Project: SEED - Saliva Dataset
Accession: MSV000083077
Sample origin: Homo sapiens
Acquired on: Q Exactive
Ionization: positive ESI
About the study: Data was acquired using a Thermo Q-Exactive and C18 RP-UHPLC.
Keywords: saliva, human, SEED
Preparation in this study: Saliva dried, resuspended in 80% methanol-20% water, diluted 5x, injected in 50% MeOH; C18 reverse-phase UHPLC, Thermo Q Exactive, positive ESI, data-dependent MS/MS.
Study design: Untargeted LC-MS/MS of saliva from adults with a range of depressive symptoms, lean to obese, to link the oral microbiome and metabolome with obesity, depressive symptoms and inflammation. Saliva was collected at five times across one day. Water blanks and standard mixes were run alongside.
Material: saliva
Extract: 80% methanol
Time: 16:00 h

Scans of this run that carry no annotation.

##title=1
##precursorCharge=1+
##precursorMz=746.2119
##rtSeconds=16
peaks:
(746.216 | 0.044)
(214.850 | 0.044)
(212.853 | 0.228)
(196.879 | 0.050)
(116.891 | 0.036)
(114.893 | 0.413)
(112.896 | 1.000)

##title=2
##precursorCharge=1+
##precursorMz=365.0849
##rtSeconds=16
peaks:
(365.080 | 1.000)
(353.812 | 0.011)
(219.047 | 0.020)
(214.850 | 0.108)
(212.853 | 0.189)
(203.053 | 0.052)
(196.878 | 0.055)
(180.904 | 0.015)
(114.893 | 0.039)
(112.896 | 0.166)

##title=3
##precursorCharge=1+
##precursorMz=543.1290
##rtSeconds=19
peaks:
(543.137 | 1.000)
(486.910 | 0.063)
(405.664 | 0.062)
(347.095 | 0.296)
(219.048 | 0.116)
(60.093 | 0.048)
(52.000 | 0.044)

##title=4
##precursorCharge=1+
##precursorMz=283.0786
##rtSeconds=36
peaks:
(283.079 | 1.000)
(273.050 | 0.056)
(255.040 | 0.201)
(145.910 | 0.031)
(99.035 | 0.028)
(84.960 | 0.161)
(81.064 | 0.029)
(70.065 | 0.055)

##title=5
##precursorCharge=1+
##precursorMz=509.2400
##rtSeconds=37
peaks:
(380.359 | 0.059)
(341.182 | 0.117)
(266.114 | 0.104)
(244.129 | 0.300)
(147.076 | 0.057)
(70.065 | 1.000)
(50.069 | 0.042)

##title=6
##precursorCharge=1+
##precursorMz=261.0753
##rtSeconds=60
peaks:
(261.073 | 0.777)
(243.722 | 0.179)
(236.257 | 0.134)
(195.054 | 0.172)
(177.043 | 1.000)
(151.028 | 0.142)
(133.017 | 0.859)
(84.960 | 0.195)
(56.965 | 0.229)

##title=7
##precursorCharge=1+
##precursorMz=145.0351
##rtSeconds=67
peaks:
(122.019 | 1.000)
(121.966 | 0.033)
(104.009 | 0.031)
(97.008 | 0.070)
(84.960 | 0.108)

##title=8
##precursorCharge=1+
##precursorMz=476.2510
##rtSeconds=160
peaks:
(363.167 | 0.039)
(335.171 | 0.170)
(266.113 | 0.470)
(183.076 | 0.033)
(70.065 | 1.000)

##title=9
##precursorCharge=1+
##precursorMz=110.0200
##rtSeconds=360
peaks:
(97.009 | 0.049)
(96.009 | 0.100)
(88.004 | 0.092)
(87.004 | 1.000)
(81.034 | 0.201)
(77.999 | 0.094)
(72.937 | 0.034)
(55.055 | 0.033)

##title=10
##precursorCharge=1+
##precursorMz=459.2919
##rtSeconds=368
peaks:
(459.293 | 1.000)
(423.436 | 0.013)
(402.290 | 0.017)
(401.287 | 0.151)
(323.110 | 0.014)
(211.916 | 0.013)
(133.065 | 0.014)
(118.119 | 0.015)
(89.060 | 0.016)
(66.884 | 0.010)

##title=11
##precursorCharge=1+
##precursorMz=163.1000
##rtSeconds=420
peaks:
(163.098 | 0.266)
(154.990 | 0.043)
(131.974 | 0.439)
(113.964 | 1.000)
(105.034 | 0.039)
(100.024 | 0.042)
(90.948 | 0.122)
(72.937 | 0.280)
(71.930 | 0.034)

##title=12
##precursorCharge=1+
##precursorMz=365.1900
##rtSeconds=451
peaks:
(324.165 | 0.064)
(320.162 | 0.048)
(319.156 | 0.644)
(301.145 | 1.000)
(299.130 | 0.235)
(297.116 | 0.041)
(283.135 | 0.068)
(281.119 | 0.188)
(279.104 | 0.158)
(91.912 | 0.049)

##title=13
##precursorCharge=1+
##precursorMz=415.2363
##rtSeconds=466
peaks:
(415.238 | 0.056)
(369.232 | 0.154)
(356.366 | 0.042)
(331.215 | 0.511)
(314.209 | 0.043)
(313.204 | 1.000)
(295.195 | 0.083)
(119.085 | 0.142)
(91.912 | 0.036)

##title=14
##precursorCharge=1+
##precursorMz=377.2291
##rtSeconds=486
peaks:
(306.660 | 0.039)
(156.138 | 0.747)
(100.076 | 0.120)
(57.070 | 1.000)

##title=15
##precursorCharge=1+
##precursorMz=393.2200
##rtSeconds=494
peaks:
(352.194 | 0.044)
(348.193 | 0.033)
(347.187 | 0.482)
(330.181 | 0.099)
(329.177 | 1.000)
(327.163 | 0.164)
(311.165 | 0.245)
(309.151 | 0.316)
(307.135 | 0.160)

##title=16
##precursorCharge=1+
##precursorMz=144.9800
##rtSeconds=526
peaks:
(144.982 | 0.061)
(121.966 | 1.000)
(103.956 | 0.101)
(62.929 | 0.175)

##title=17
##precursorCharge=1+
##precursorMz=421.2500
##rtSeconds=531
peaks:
(375.217 | 0.476)
(358.212 | 0.069)
(357.208 | 1.000)
(339.198 | 0.297)
(337.181 | 0.144)
(180.915 | 0.062)
(154.161 | 0.068)
(147.899 | 0.077)
(130.965 | 0.070)
(88.914 | 0.059)

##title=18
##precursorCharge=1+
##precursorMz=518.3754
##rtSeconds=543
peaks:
(473.318 | 0.485)
(417.253 | 0.486)
(414.480 | 0.063)
(361.193 | 1.000)
(305.131 | 0.529)
(249.067 | 0.145)
(63.972 | 0.063)

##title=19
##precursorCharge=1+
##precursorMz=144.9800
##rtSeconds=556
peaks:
(144.982 | 0.056)
(121.966 | 1.000)
(103.956 | 0.108)
(62.929 | 0.165)
